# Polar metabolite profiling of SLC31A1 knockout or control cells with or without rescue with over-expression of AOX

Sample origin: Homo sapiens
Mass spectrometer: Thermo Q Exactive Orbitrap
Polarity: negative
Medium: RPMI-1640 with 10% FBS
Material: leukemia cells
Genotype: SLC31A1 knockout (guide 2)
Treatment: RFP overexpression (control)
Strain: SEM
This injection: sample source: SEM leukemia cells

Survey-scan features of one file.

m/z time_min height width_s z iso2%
306.986 4.98 5.7e8 102 - -
308.981 4.98 5.2e7 102 - -
261.213 4.98 3.2e6 103 - -
122.991 4.99 5.3e7 6 - -
398.967 4.99 5.5e6 9 - -
106.996 4.99 5.3e6 9 - -
261.995 4.99 5.1e6 50 - -
229.959 4.99 4.3e6 30 - -
395.168 4.99 3.6e6 9 - -
184.023 4.99 2.7e6 21 - -
156.996 4.99 2.1e6 7 - -
88.107 4.99 1.9e6 7 - -
178.987 4.99 1.8e6 18 - -
234.985 4.99 1.8e6 15 - -
258.004 5.01 6.5e6 34 - -
258.099 5.01 2.4e6 8 - -
257.970 5.01 1.3e7 10 - -
215.995 5.01 6.0e6 103 - -
154.996 5.01 2.6e6 25 - -
243.985 5.01 1.9e6 15 - -
262.988 5.03 3.1e6 13 - -
153.992 5.04 9.6e6 6 - -
758.971 5.04 4.5e6 25 - -
395.176 5.04 3.8e6 3 - -
202.987 5.04 3.3e6 19 - -
197.481 5.04 2.5e6 15 - -
258.977 5.06 8.4e6 21 - -
241.975 5.06 2.4e6 6 - -
135.057 5.06 2.2e6 28 - -
394.882 5.08 1.6e6 10 - -
257.874 5.09 4.7e6 7 - -
212.018 5.09 2.6e6 24 - -
257.938 5.11 2.0e6 11 - -
168.046 5.11 1.8e6 9 - -
258.000 5.14 5.8e6 7 - -
257.871 5.14 5.0e6 4 - -
394.754 5.14 3.1e6 6 - -
154.003 5.14 2.1e6 6 - -
197.977 5.16 1.9e6 7 - -
394.897 5.18 2.7e6 14 - -
258.977 5.19 6.5e6 9 - -
272.002 5.19 5.4e6 15 - -
228.013 5.21 2.3e7 30 1 -
139.023 5.21 1.9e6 38 - -
275.013 5.23 1.4e7 34 - -
89.024 5.24 2.1e7 7 - -
198.015 5.24 4.4e6 22 - -
257.875 5.24 2.2e6 9 - -
175.486 5.24 2.1e6 9 - -
362.993 5.25 1.2e7 21 - -
269.039 5.25 6.7e6 22 - -
245.015 5.25 2.2e6 24 - -
276.016 5.25 2.1e6 10 - -
398.967 5.26 3.2e6 22 - -
363.997 5.28 2.1e6 15 - -
257.866 5.28 1.8e6 7 - -
89.024 5.31 2.7e7 10 - -
80.965 5.31 2.7e6 16 - -
395.036 5.33 2.1e6 13 - -
394.931 5.41 3.0e6 21 - -
106.996 5.41 2.2e6 13 - -
94.981 5.43 2.2e6 40 - -
398.959 5.46 2.4e6 66 - -
258.004 5.55 1.9e6 14 - -
257.993 5.56 4.8e6 6 - -
394.987 5.56 3.3e6 7 - -
395.036 5.60 1.8e6 21 - -
177.041 5.68 3.6e6 18 - -
258.977 5.68 2.5e6 10 - -
137.105 5.68 1.9e6 31 - -
130.087 5.73 3.4e6 47 - -
99.009 5.78 3.0e6 35 - -
89.024 5.83 3.1e7 21 1 -
142.999 5.83 3.7e6 35 - -
129.019 5.85 7.5e6 41 - -
395.000 5.88 2.5e6 10 - -
112.988 5.88 2.2e6 38 - -
257.959 5.89 2.2e6 15 - -
122.991 5.92 1.3e7 10 - -
233.031 5.92 3.0e6 31 - -
111.009 5.92 2.5e6 44 - -
153.992 5.92 2.4e6 16 - -
191.020 5.92 2.0e6 40 - -
306.967 5.92 1.6e6 12 - -
257.970 5.95 3.2e6 6 - -
394.931 5.97 2.4e6 59 - -
89.024 6.00 3.1e7 6 - -
110.991 6.00 6.7e6 38 - -
394.897 6.02 1.8e6 13 - -
122.991 6.02 1.3e7 22 - -
394.993 6.02 4.8e6 64 - -
395.000 6.02 2.3e6 36 - -
139.989 6.05 5.0e6 13 - -
394.924 6.09 4.6e6 50 - -
394.987 6.12 2.7e6 6 - -
426.938 6.16 1.3e7 26 1 14
139.989 6.27 2.8e6 9 - -
153.992 6.32 2.0e6 13 - -
89.024 6.37 2.3e7 7 - -
87.885 6.37 4.2e6 28 - -
395.948 6.41 2.1e6 21 - -
153.992 6.42 1.7e6 9 - -
153.993 6.49 1.8e6 16 - -
395.947 6.61 2.0e6 11 - -
99.009 6.84 1.7e6 4 - -
128.035 6.86 4.5e7 13 1 -
89.024 6.86 2.4e7 30 - -
119.035 6.86 2.1e7 15 1 -
172.025 6.86 7.3e6 16 - -
173.009 6.86 6.8e6 64 - -
146.046 6.86 2.3e6 15 1 -
203.037 6.86 2.1e6 4 - -
364.992 6.88 5.0e7 14 1 9
115.004 6.89 4.6e6 6 - -
586.994 6.89 3.2e6 7 1 13
319.048 6.91 1.8e6 9 1 -
75.009 6.91 1.8e7 9 - -
191.020 6.94 2.4e7 24 1 2
129.019 6.94 1.6e7 31 - -
391.034 6.94 6.3e6 10 1 3
383.048 6.94 5.4e6 12 1 3
333.019 6.94 2.4e6 13 1 -
233.031 6.94 2.3e6 39 - -
99.009 6.94 2.1e6 10 - -
274.000 6.96 2.6e6 17 - -
75.009 6.99 1.5e7 7 - -
105.019 7.03 2.6e6 4 - -
461.075 7.03 1.6e6 27 1 -
114.056 7.08 6.4e6 16 - -
394.966 7.13 1.1e8 3 1 8
257.982 7.13 5.5e7 3 1 10
105.019 7.13 3.1e7 4 - -
306.986 7.13 1.3e7 3 1 8
138.986 7.13 9.7e6 6 - -
152.989 7.13 8.8e6 6 - -
229.987 7.13 6.1e6 3 1 -
169.992 7.13 5.5e6 6 - -
350.976 7.13 5.1e6 3 1 9
181.992 7.13 4.4e6 45 1 5
138.002 7.13 2.5e6 136 1 -
122.991 7.13 1.9e6 6 - -
261.062 7.15 3.4e7 24 1 2
305.033 7.15 1.7e6 21 - -
171.030 7.16 7.8e6 25 1 -
367.007 7.16 2.5e6 56 1 -
219.032 7.26 4.5e6 18 - -
257.031 7.36 1.7e6 18 - -
138.986 7.41 1.8e6 6 - -
323.063 7.43 3.3e6 26 - -
365.994 7.50 2.1e6 28 - -
394.965 7.51 1.6e8 3 1 8
257.982 7.51 1.1e8 3 1 13
306.986 7.51 3.2e7 3 1 8
138.986 7.51 1.7e7 6 - -
229.987 7.51 1.2e7 3 1 -
152.989 7.51 6.2e6 6 - -
169.992 7.51 5.9e6 6 - -
350.976 7.51 2.9e6 3 1 12
122.991 7.51 2.3e6 6 - -
275.980 7.51 2.0e6 3 - -
276.988 7.51 2.0e6 3 - -
273.977 7.51 1.9e6 3 - -
94.981 7.56 3.9e6 36 - -
363.038 7.63 2.1e6 15 1 -
277.038 7.63 1.7e6 17 1 -
130.015 7.63 9.2e6 26 1 -
88.004 7.63 2.6e6 25 - -
103.004 7.66 1.7e7 8 - -
131.035 7.66 2.9e6 12 1 -
173.009 7.71 7.6e6 36 - -
142.999 7.71 1.6e6 18 - -
335.043 7.76 4.8e7 11 - -
334.047 7.76 1.2e7 11 - -
355.053 7.76 2.1e6 24 1 4
367.070 7.78 2.6e6 8 1 -
336.046 7.78 5.3e6 10 - -
369.014 7.78 1.7e6 9 - -
327.058 7.81 9.5e6 12 - -
163.025 7.83 2.4e8 15 1 1
103.004 7.83 6.4e7 13 1 1
195.051 7.83 1.1e7 15 - -
336.063 7.83 2.2e6 9 - -
337.059 7.86 8.5e6 7 1 3
307.048 7.88 2.7e7 9 1 2
306.052 7.88 6.7e6 9 - -
165.041 7.88 8.3e7 12 1 1
339.075 7.88 2.3e6 9 - -
279.053 7.91 4.6e7 7 1 2
309.064 7.91 1.0e7 9 - -
308.067 7.91 2.8e6 7 - -
226.997 7.91 2.6e6 33 - -
278.057 7.93 1.1e7 7 - -
135.030 7.93 5.5e8 10 1 1
394.966 7.93 9.3e7 3 1 7
257.982 7.93 1.8e7 3 1 13
306.986 7.93 1.4e7 3 1 8
75.009 7.93 5.9e6 12 - -
177.041 7.93 1.7e6 16 - -
115.004 7.96 4.9e6 4 - -
117.019 7.96 2.5e6 19 - -
99.009 7.96 1.8e6 12 - -
320.999 7.96 1.7e6 11 - -
245.043 7.98 4.4e6 9 - -
281.052 8.01 8.6e6 10 1 -
96.970 8.01 6.1e6 16 - -
71.014 8.01 4.8e6 6 - -
309.047 8.03 9.1e6 19 - -
87.009 8.03 5.8e6 7 1 -
208.986 8.03 1.8e6 33 - -
291.036 8.05 1.0e7 10 1 -
145.014 8.05 8.6e8 13 1 1
191.020 8.05 2.4e7 12 1 -
115.004 8.05 2.2e7 13 - -
129.019 8.05 1.6e7 9 1 -
337.042 8.05 7.9e6 9 1 -
180.991 8.05 7.2e6 10 - -
142.999 8.05 4.4e6 31 - -
98.967 8.05 2.8e6 24 - -
99.009 8.05 2.8e6 13 - -
144.007 8.05 2.2e6 18 - -
182.988 8.05 2.2e6 13 - -
391.033 8.05 1.9e6 6 - -
363.038 8.07 3.3e6 12 - -
190.036 8.10 1.8e7 19 - -
145.009 8.10 5.1e6 7 - -
145.009 8.10 4.2e6 10 - -
179.056 8.10 2.3e6 13 - -
289.038 8.10 2.2e6 15 1 -
88.040 8.10 2.1e6 24 - -
161.009 8.10 2.0e6 37 - -
174.041 8.13 1.7e6 30 - -
94.981 8.25 3.2e6 15 - -
169.014 8.25 1.8e6 18 - -
231.051 8.28 3.6e6 14 1 -
391.089 8.38 2.2e6 15 - -
166.044 8.40 7.3e6 6 - -
309.064 8.40 6.7e6 14 1 -
337.059 8.40 3.9e6 18 - -
87.009 8.40 3.7e6 9 - -
94.981 8.43 3.9e6 7 - -
75.009 8.45 1.8e6 6 - -
165.041 8.48 1.7e8 15 - -
146.018 8.48 7.6e6 12 - -
311.062 8.48 3.0e6 12 1 -
129.019 8.50 6.9e6 18 - -
167.045 8.50 2.1e6 15 - -
339.075 8.53 2.5e7 12 1 2
338.079 8.53 6.1e6 12 - -
335.063 8.53 3.5e6 13 1 -
89.024 8.53 3.4e6 4 - -
365.054 8.53 2.7e6 18 - -
130.051 8.55 1.8e6 13 - -
99.009 8.58 1.8e6 9 - -
89.024 8.60 3.6e6 19 - -
119.035 8.60 2.1e6 9 - -
87.009 8.63 3.4e6 7 - -
101.024 8.65 3.6e6 13 - -
349.059 8.68 6.5e6 5 1 -
339.058 8.68 3.6e6 24 1 -
245.031 8.68 3.6e6 16 1 1
265.057 8.68 3.3e6 18 - -
341.073 8.68 2.9e6 12 - -
375.038 8.68 2.5e6 7 1 -
71.014 8.70 2.1e6 9 - -
175.011 8.73 2.3e6 18 - -
124.007 8.75 1.6e7 13 - -
175.032 8.75 1.1e7 10 - -
300.040 8.75 5.5e6 12 1 -
174.017 8.75 5.0e6 31 - -
175.088 8.75 4.3e6 4 - -
174.963 8.78 5.5e6 9 - -
175.035 8.80 4.9e6 10 - -
175.032 8.83 1.5e7 15 - -
116.007 8.83 2.4e6 24 - -
113.024 8.85 4.8e6 30 - -
175.025 8.88 2.6e9 24 1 1
115.004 8.88 5.8e7 24 - -
351.058 8.88 5.8e7 21 1 -
346.057 8.88 7.7e6 11 - -
522.088 8.88 5.1e6 11 - -
71.014 8.88 3.0e6 10 - -
87.009 8.90 1.6e7 24 1 -
331.072 8.90 4.3e6 64 - -
353.062 8.90 1.7e6 21 - -
394.966 8.92 4.6e7 3 1 10
373.040 8.92 7.9e6 3 1 -
257.982 8.92 5.9e6 6 - -
306.986 8.92 5.7e6 4 1 9
571.000 8.92 2.7e6 6 1 -
127.004 8.93 8.0e6 18 - -
99.009 8.93 3.5e6 46 - -
112.988 8.93 3.2e6 31 - -
175.091 8.93 2.1e6 7 - -
409.100 8.95 4.9e6 36 - -
358.047 8.95 3.5e6 27 - -
85.030 8.95 2.0e6 38 - -
145.014 8.97 1.2e7 27 - -
359.043 9.00 1.5e7 27 1 -
145.062 9.00 1.9e6 15 - -
111.009 9.05 4.4e6 44 - -
391.089 9.05 2.3e6 29 1 -
129.019 9.07 8.2e6 27 - -
195.051 9.07 2.1e6 13 - -
138.020 9.10 5.6e6 52 - -
406.009 9.10 2.1e6 12 - -
247.046 9.12 2.7e6 24 1 1
129.019 9.15 8.8e6 9 - -
367.053 9.20 1.0e7 49 - -
175.033 9.20 5.3e6 16 - -
277.944 9.24 3.1e6 13 - -
321.047 9.24 1.7e6 23 - -
175.018 9.25 5.3e6 6 - -
323.063 9.25 2.4e6 37 - -
146.046 9.25 2.2e6 4 - -
128.035 9.30 2.9e6 9 - -
305.052 9.34 2.5e6 30 - -
335.063 9.37 2.6e6 13 1 -
146.046 9.39 4.6e7 13 1 1
128.035 9.39 7.0e6 9 1 -
138.020 9.39 3.8e6 6 - -
277.057 9.42 9.5e6 36 - -
435.079 9.44 1.2e7 13 1 3
94.981 9.44 5.8e6 21 - -
174.041 9.44 3.3e6 10 - -
375.038 9.44 2.3e6 38 - -
75.009 9.44 1.9e6 47 - -
123.999 9.44 1.8e6 13 - -
145.014 9.49 7.3e6 28 - -
96.970 9.54 4.7e6 9 - -
182.059 9.54 4.3e6 15 1 -
244.059 9.54 2.6e6 12 1 -
75.009 9.57 1.3e7 12 1 -
385.063 9.57 3.9e6 47 - -
504.058 9.59 3.6e6 13 - -
506.059 9.59 1.9e6 12 1 9
99.009 9.59 2.3e6 12 - -
304.061 9.61 9.5e6 12 1 5
503.055 9.62 1.8e7 13 - -
87.009 9.64 8.1e6 9 - -
129.019 9.69 2.5e7 9 - -
171.007 9.71 1.2e7 12 1 -
94.981 9.71 5.0e6 22 - -
87.009 9.74 1.3e7 6 - -
363.034 9.74 2.3e6 12 1 4
89.024 9.76 3.1e6 15 - -
85.030 9.79 2.8e6 9 - -
409.044 9.81 8.3e6 14 1 -
401.058 9.81 8.2e6 15 1 4
419.069 9.81 6.2e6 15 1 -
383.047 9.81 4.9e6 15 1 4
391.033 9.81 3.1e6 16 1 4
209.031 9.81 1.7e7 19 - -
427.054 9.81 6.2e6 15 1 -
408.048 9.81 2.2e6 14 - -
147.030 9.84 6.1e7 18 1 1
191.020 9.84 5.2e7 21 1 1
129.019 9.84 4.2e7 16 1 -
426.023 9.84 2.1e7 13 1 2
87.009 9.84 1.7e7 15 1 -
99.009 9.84 5.4e6 24 - -
101.024 9.84 3.9e6 9 - -
83.014 9.84 2.0e6 24 - -
111.009 9.86 9.8e6 28 1 -
117.019 9.86 6.1e6 15 1 -
138.020 9.86 3.6e6 7 - -
164.057 9.89 3.2e6 22 - -
606.076 9.93 3.3e6 12 1 5
75.009 9.94 6.1e6 7 - -
138.020 9.99 3.6e6 71 - -
425.039 10.01 3.0e6 11 1 -
407.028 10.01 2.3e6 11 1 3
145.014 10.01 6.9e6 19 - -
341.073 10.01 2.9e6 28 1 4
163.025 10.06 2.4e7 16 - -
207.015 10.09 2.2e7 16 1 -
423.023 10.09 5.5e6 13 1 -
415.037 10.09 4.5e6 12 1 3
123.999 10.16 1.9e6 18 - -
105.019 10.19 9.1e6 16 - -
94.981 10.21 4.7e6 39 - -
105.019 10.31 1.5e7 9 - -
170.994 10.31 2.5e6 12 1 -
177.004 10.31 2.2e6 17 - -
363.002 10.31 1.8e6 15 1 -
96.970 10.34 5.0e6 8 - -
133.014 10.41 3.1e7 12 1 1
115.004 10.41 3.7e6 11 1 -
321.047 10.46 2.0e6 10 1 -
349.023 10.46 1.7e6 13 1 -
179.056 10.49 1.5e7 14 1 1
393.013 10.52 4.5e6 9 1 4
422.027 10.62 1.9e7 18 - -
424.026 10.62 1.0e7 18 1 -
89.024 10.62 2.1e6 52 - -
135.030 10.64 2.3e8 18 1 1
207.015 10.64 5.2e7 17 1 2
123.999 10.64 2.4e6 14 - -
423.023 10.67 7.9e7 18 - -
75.009 10.67 4.3e6 23 - -
415.037 10.67 2.7e6 12 1 -
